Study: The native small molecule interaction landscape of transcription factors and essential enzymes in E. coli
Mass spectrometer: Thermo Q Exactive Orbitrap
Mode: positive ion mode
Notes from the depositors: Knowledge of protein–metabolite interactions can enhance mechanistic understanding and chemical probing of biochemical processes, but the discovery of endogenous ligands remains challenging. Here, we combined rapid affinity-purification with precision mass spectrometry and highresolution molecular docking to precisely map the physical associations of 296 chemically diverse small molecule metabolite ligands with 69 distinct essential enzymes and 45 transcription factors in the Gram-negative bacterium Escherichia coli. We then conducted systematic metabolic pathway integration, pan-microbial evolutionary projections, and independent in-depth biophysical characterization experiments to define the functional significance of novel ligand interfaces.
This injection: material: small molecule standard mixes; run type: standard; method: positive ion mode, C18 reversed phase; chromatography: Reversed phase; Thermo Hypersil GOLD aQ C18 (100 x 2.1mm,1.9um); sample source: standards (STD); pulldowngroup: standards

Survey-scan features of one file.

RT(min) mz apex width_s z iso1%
6.13 387.227 6.2e4 5 - -
6.13 356.284 6.2e4 6 - -
6.13 193.131 6.1e4 6 - -
6.13 531.134 6.0e4 4 - -
6.13 362.326 6.0e4 5 - -
6.13 760.578 6.0e4 13 - -
6.13 712.644 6.0e4 5 - -
6.13 387.328 5.9e4 60 - -
6.13 411.290 5.0e4 40 - -
6.13 437.286 4.8e4 4 - -
6.13 383.205 4.3e4 13 - -
6.13 273.221 4.2e4 34 - -
6.13 165.164 3.9e4 8 - -
6.13 413.198 3.8e4 4 - -
6.13 327.253 3.5e4 10 - -
6.13 301.216 3.3e4 6 - -
6.15 408.368 2.0e5 10 - -
6.15 501.376 2.0e5 10 1 26
6.15 424.309 6.9e4 11 - -
6.15 423.383 5.9e4 13 - -
6.15 589.428 5.9e4 12 - -
6.15 295.263 5.3e4 85 - -
6.15 683.616 5.1e4 4 - -
6.15 717.555 4.9e4 10 - -
6.15 290.926 4.6e4 23 - -
6.15 391.356 3.7e4 12 - -
6.15 295.152 2.9e4 18 - -
6.16 304.261 2.5e5 9 1 19
6.16 413.324 2.5e5 13 - -
6.16 391.341 1.4e5 14 - -
6.16 628.194 8.5e4 5 - -
6.16 344.316 8.4e4 14 - -
6.16 364.342 5.8e4 13 - -
6.16 479.394 4.7e4 7 - -
6.16 177.164 3.7e4 65 - -
6.16 493.387 3.2e4 9 - -
6.16 205.195 3.0e4 26 - -
6.18 325.272 2.4e5 4 - -
6.18 303.289 8.4e4 10 - -
6.18 403.305 7.0e4 73 - -
6.18 365.305 3.2e4 72 - -
6.20 403.282 2.0e5 6 1 29
6.21 329.177 1.8e5 6 - -
6.21 523.324 1.8e5 5 - -
6.21 297.151 1.7e5 4 - -
6.21 441.321 1.4e5 7 - -
6.21 290.160 2.9e4 13 - -
6.23 368.334 1.6e5 65 - -
6.23 400.322 1.6e5 5 1 34
6.23 383.295 1.3e5 8 - -
6.23 395.277 8.7e4 5 - -
6.23 377.266 5.2e4 4 - -
6.23 546.403 4.0e4 7 - -
6.23 335.294 3.6e4 64 - -
6.25 395.295 1.8e5 76 - -
6.25 417.336 5.4e4 7 - -
6.25 180.102 3.0e4 11 - -
6.25 268.154 2.9e4 8 - -
6.27 297.279 1.3e5 49 - -
6.27 347.315 5.4e4 11 - -
6.27 407.351 3.4e4 9 - -
6.28 449.361 5.4e4 12 - -
6.28 337.272 5.1e4 79 - -
6.30 356.306 1.1e5 65 - -
6.30 299.306 1.0e5 19 - -
6.30 250.188 3.6e4 9 - -
6.32 325.163 3.1e4 14 - -
6.34 155.107 3.2e4 16 - -
6.35 183.138 3.2e4 13 - -
6.37 367.282 1.2e5 14 - -
6.37 568.192 8.6e4 5 - -
6.37 476.322 6.4e4 5 - -
6.37 519.139 5.1e4 13 - -
6.37 481.425 4.3e4 14 - -
6.37 372.347 3.6e4 6 - -
6.37 345.300 3.3e4 5 - -
6.37 297.131 3.0e4 7 - -
6.39 327.289 2.9e5 52 - -
6.39 406.329 2.8e5 7 1 36
6.39 384.347 1.5e5 6 - -
6.39 239.095 7.1e4 4 - -
6.41 483.133 1.8e5 6 1 41
6.41 321.315 7.4e4 7 - -
6.41 300.061 6.5e4 9 - -
6.41 301.058 5.6e4 5 - -
6.41 297.046 5.0e4 8 - -
6.41 327.308 4.1e4 19 - -
6.41 269.284 2.7e4 5 - -
6.42 315.232 2.4e5 6 - -
6.42 489.313 6.7e4 4 - -
6.42 300.290 4.2e4 17 - -
6.42 201.073 3.3e4 24 - -
6.42 421.330 3.2e4 7 - -
6.42 351.288 3.1e4 6 - -
6.42 310.237 2.9e4 8 - -
6.44 453.337 8.3e4 66 - -
6.44 328.321 6.5e4 6 - -
6.44 365.267 5.2e4 20 - -
6.44 192.972 3.6e4 21 - -
6.44 209.078 3.1e4 13 - -
